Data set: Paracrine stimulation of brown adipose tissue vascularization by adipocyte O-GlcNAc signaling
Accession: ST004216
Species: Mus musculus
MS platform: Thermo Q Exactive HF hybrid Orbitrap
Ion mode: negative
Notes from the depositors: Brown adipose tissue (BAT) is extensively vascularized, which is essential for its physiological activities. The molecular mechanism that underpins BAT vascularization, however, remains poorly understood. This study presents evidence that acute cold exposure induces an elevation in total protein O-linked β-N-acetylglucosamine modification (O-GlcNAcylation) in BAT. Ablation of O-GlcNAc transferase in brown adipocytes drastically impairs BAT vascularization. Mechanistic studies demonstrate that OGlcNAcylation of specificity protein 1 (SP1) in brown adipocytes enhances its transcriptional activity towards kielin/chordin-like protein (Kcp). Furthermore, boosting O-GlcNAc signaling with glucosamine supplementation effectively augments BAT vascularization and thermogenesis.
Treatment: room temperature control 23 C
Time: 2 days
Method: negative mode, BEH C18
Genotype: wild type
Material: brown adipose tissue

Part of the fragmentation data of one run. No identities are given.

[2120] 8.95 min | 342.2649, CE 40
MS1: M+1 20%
strong (>30%): 302.986 160.890 77.987 69.915

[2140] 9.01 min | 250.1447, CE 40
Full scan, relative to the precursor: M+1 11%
strong (>30%): 250.145
weak (<5%): 103.090

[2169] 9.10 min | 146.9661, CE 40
strong (>30%): 61.988
weak (<5%): 124.380 97.543 82.525 70.816 54.789 52.682 52.178

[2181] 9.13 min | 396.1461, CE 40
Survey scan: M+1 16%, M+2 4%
strong (>30%): 311.169 183.012
medium (5-30%): 396.146 61.988
weak (<5%): 312.172 170.004

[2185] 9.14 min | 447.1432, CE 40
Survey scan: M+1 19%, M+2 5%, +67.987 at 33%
strong (>30%): 311.169
medium (5-30%): 379.156 183.012
weak (<5%): 170.006

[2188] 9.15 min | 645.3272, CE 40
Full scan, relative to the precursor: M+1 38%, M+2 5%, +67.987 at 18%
strong (>30%): 311.169 183.012
medium (5-30%): 645.328
weak (<5%): 312.172

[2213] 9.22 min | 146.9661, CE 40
strong (>30%): 61.988
weak (<5%): 82.042 52.941 52.939

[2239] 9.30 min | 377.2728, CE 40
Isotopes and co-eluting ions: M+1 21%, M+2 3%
strong (>30%): 325.184 302.985 264.831 70.073

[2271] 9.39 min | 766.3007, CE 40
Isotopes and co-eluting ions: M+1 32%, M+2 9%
strong (>30%): 152.996 96.970 78.959
medium (5-30%): 766.302 668.319 481.236 303.233 140.012
weak (<5%): 524.276 411.321 327.233 284.053 283.264 241.012 220.768 199.002 138.980 122.002

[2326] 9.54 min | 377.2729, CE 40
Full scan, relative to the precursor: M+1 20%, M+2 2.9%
strong (>30%): 307.345 302.983 192.779 108.094

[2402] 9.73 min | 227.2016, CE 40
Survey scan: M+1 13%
strong (>30%): 227.202
weak (<5%): 56.801

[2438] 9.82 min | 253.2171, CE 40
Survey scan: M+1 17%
strong (>30%): 253.217
weak (<5%): 253.248 253.242 253.186

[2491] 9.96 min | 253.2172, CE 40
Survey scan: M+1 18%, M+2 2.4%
strong (>30%): 253.217
weak (<5%): 74.085

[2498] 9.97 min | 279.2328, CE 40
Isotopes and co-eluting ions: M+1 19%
strong (>30%): 279.233
weak (<5%): 279.269 279.261 279.196

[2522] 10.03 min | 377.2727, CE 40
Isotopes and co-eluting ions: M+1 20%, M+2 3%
strong (>30%): 331.720 116.928 106.012 71.089 54.928

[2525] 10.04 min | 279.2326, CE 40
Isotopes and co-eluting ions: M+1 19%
strong (>30%): 279.233
weak (<5%): 69.809

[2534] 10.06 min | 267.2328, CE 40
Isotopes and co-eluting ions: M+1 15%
strong (>30%): 267.233
weak (<5%): 66.809

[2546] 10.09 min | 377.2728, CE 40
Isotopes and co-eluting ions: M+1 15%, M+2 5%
strong (>30%): 349.445 301.690 234.444 224.309 163.909 83.408 82.133 75.244 65.578 64.778 63.479 53.159 50.701

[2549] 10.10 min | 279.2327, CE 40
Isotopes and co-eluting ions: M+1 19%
strong (>30%): 279.233
weak (<5%): 69.809

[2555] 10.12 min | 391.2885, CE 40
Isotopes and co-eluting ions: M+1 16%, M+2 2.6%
strong (>30%): 326.002 167.994 148.108 130.975 94.937 93.968 82.094 56.957

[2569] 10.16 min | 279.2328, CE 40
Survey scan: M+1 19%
strong (>30%): 279.233
weak (<5%): 69.809

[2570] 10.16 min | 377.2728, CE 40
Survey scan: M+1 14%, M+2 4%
strong (>30%): 360.774 220.955 193.845 54.997

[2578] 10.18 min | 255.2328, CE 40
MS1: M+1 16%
strong (>30%): 255.233
weak (<5%): 255.264 255.257 255.201

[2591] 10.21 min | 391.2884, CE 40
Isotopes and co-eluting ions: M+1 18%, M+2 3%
strong (>30%): 323.220 255.233 112.986
medium (5-30%): 326.029 283.265 245.073 193.825 147.090 109.872 73.878 66.930 61.988

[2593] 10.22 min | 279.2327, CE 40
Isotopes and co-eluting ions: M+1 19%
strong (>30%): 279.233

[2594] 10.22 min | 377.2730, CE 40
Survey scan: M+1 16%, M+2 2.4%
strong (>30%): 302.986 208.250 188.950 177.987 169.066 135.968 114.147 81.041 67.880 52.055

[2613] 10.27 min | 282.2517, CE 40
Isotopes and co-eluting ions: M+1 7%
strong (>30%): 282.252
weak (<5%): 282.289 282.223

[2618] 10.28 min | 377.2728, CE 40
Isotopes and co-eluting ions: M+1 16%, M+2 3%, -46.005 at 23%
strong (>30%): 302.983 266.123 246.031 160.991 157.043 101.050 99.926 86.867 77.099

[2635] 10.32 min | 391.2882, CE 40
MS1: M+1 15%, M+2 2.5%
strong (>30%): 384.710 318.827 169.073 158.893 139.058 136.931 124.912

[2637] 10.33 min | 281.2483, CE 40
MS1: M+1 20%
strong (>30%): 281.249
weak (<5%): 70.313

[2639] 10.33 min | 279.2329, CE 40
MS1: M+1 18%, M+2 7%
strong (>30%): 279.233

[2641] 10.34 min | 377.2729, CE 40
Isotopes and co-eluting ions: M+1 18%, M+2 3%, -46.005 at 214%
strong (>30%): 302.991 150.287 93.588 91.753 86.426 85.425 79.310 76.902 76.685 67.904

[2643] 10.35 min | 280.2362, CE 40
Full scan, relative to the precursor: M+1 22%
strong (>30%): 280.236
weak (<5%): 72.101 68.909 66.990

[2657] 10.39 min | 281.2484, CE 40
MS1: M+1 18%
strong (>30%): 281.249
weak (<5%): 70.313

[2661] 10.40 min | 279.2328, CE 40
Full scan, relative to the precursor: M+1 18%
strong (>30%): 279.233
weak (<5%): 69.809

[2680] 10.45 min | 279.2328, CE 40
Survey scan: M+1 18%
strong (>30%): 279.233
weak (<5%): 69.809

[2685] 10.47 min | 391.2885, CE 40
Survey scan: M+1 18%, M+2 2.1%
strong (>30%): 332.437 302.995 302.976 198.330 197.360 109.764 94.138 80.328 72.788 59.154

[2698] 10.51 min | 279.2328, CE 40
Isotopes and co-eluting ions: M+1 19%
strong (>30%): 279.233
weak (<5%): 69.809

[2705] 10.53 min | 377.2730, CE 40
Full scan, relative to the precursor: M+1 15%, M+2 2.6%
strong (>30%): 302.985 285.258 276.062 208.243 164.125 107.047 61.902

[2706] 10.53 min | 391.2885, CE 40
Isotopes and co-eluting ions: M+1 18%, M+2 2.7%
strong (>30%): 302.982
medium (5-30%): 373.221 372.161 266.976 219.161 143.092 130.978 112.919 108.129 76.108

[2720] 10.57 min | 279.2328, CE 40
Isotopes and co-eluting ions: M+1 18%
strong (>30%): 279.233
weak (<5%): 102.957

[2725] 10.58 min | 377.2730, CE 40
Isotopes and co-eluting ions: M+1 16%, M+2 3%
strong (>30%): 347.122 177.540 117.758 100.868 55.803

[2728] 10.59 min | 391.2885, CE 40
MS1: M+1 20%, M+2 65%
strong (>30%): 302.994 302.976 271.313 208.246 158.167

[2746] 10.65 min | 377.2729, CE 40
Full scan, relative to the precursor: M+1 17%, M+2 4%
strong (>30%): 292.008 110.032 66.039 64.034

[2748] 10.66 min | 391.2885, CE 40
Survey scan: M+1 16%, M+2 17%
strong (>30%): 373.427 260.756 195.879 157.981 123.841 115.965 97.887 80.917 62.971

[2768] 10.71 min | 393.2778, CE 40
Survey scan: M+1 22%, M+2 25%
strong (>30%): 325.184 183.012
medium (5-30%): 218.498 139.584 139.534 126.281 118.615 105.207 84.655 82.796 65.262 56.713 54.713

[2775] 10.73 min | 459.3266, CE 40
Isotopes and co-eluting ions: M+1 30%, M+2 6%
strong (>30%): 459.327
weak (<5%): 426.223 406.050 403.264 401.971 327.654 295.206 283.205 208.246 189.129 163.112 147.086 88.992 79.066 76.072 51.038

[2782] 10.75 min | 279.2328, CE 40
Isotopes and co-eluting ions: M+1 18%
strong (>30%): 279.233
weak (<5%): 69.809

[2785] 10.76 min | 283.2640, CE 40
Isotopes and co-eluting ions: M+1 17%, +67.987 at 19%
strong (>30%): 283.264
weak (<5%): 70.817

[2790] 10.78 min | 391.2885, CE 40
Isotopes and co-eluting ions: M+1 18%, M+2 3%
strong (>30%): 302.990 290.741 241.703 241.236 127.404 102.662 97.844 86.130 80.158 56.199 50.175

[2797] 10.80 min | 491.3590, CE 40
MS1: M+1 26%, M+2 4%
strong (>30%): 412.254 403.146 362.346 261.024 224.047 175.826 156.198 143.074 63.972 58.021 53.066

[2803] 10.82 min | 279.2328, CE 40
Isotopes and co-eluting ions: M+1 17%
strong (>30%): 279.233
weak (<5%): 102.957

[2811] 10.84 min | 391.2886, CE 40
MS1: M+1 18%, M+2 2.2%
strong (>30%): 351.402 271.001 139.031 114.904 50.999

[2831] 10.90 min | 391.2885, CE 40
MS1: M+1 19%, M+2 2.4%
strong (>30%): 261.012 226.025 124.910 74.944 52.036

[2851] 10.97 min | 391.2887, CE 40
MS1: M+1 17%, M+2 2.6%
strong (>30%): 302.984 292.249 256.049 253.951 208.246 191.871 130.991 83.093 79.879 66.027

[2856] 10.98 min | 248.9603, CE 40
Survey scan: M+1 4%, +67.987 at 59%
strong (>30%): 112.986
medium (5-30%): 163.960
weak (<5%): 171.923

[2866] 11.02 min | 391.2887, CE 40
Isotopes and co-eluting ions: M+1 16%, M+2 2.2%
strong (>30%): 355.945 302.982 180.901 178.029 128.141 101.926 72.049

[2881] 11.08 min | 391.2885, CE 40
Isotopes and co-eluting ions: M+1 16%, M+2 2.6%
strong (>30%): 381.344 330.133 250.884 182.186 136.895 134.014 100.079 74.072 63.081

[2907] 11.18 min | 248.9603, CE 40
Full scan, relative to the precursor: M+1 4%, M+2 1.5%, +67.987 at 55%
strong (>30%): 112.986
medium (5-30%): 205.159 108.022 81.041
weak (<5%): 127.106 82.106 58.070

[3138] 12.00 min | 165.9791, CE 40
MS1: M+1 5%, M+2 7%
strong (>30%): 165.979
medium (5-30%): 134.007 122.033 57.976
weak (<5%): 138.943 128.895 89.023

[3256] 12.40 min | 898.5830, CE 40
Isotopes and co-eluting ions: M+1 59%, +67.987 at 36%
strong (>30%): 112.986
weak (<5%): 279.233 84.991

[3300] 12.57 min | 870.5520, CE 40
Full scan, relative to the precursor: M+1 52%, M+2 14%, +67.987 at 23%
strong (>30%): 112.986
weak (<5%): 742.539 279.232 84.991

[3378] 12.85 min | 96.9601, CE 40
strong (>30%): 96.960
medium (5-30%): 79.957
weak (<5%): 78.959

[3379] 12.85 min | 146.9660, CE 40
strong (>30%): 61.988
medium (5-30%): 112.864 96.912 85.029

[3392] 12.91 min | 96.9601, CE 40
strong (>30%): 96.960 78.959
medium (5-30%): 79.957
weak (<5%): 65.930

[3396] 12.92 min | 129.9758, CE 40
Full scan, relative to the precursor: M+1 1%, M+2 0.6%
strong (>30%): 61.988
weak (<5%): 123.447 105.237 88.424 83.551 68.419 67.403 50.233

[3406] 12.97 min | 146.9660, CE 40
strong (>30%): 61.988
weak (<5%): 119.875 93.068 85.113 64.001 63.018 55.956

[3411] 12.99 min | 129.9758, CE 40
strong (>30%): 61.988
medium (5-30%): 128.008 65.921 62.994

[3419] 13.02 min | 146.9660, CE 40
strong (>30%): 61.988
weak (<5%): 143.231 125.808 80.463 64.691 63.973

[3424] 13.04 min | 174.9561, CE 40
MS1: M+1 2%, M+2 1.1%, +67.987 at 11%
strong (>30%): 146.961 118.966
medium (5-30%): 174.956
weak (<5%): 113.930 90.030 70.075 70.028 51.053

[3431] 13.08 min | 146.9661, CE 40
strong (>30%): 61.988
weak (<5%): 138.828 105.947 74.049

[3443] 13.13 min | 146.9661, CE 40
strong (>30%): 61.988
weak (<5%): 120.283 119.093 101.235 72.616 62.421 56.976

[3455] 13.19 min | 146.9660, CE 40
strong (>30%): 61.988
weak (<5%): 92.803 84.754 71.833 65.175 55.100 53.253 51.505

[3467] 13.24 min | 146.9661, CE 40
strong (>30%): 61.988
weak (<5%): 133.649 121.722 121.251 118.966 94.622 91.511 85.817 85.496 74.153 62.115 61.561 57.324
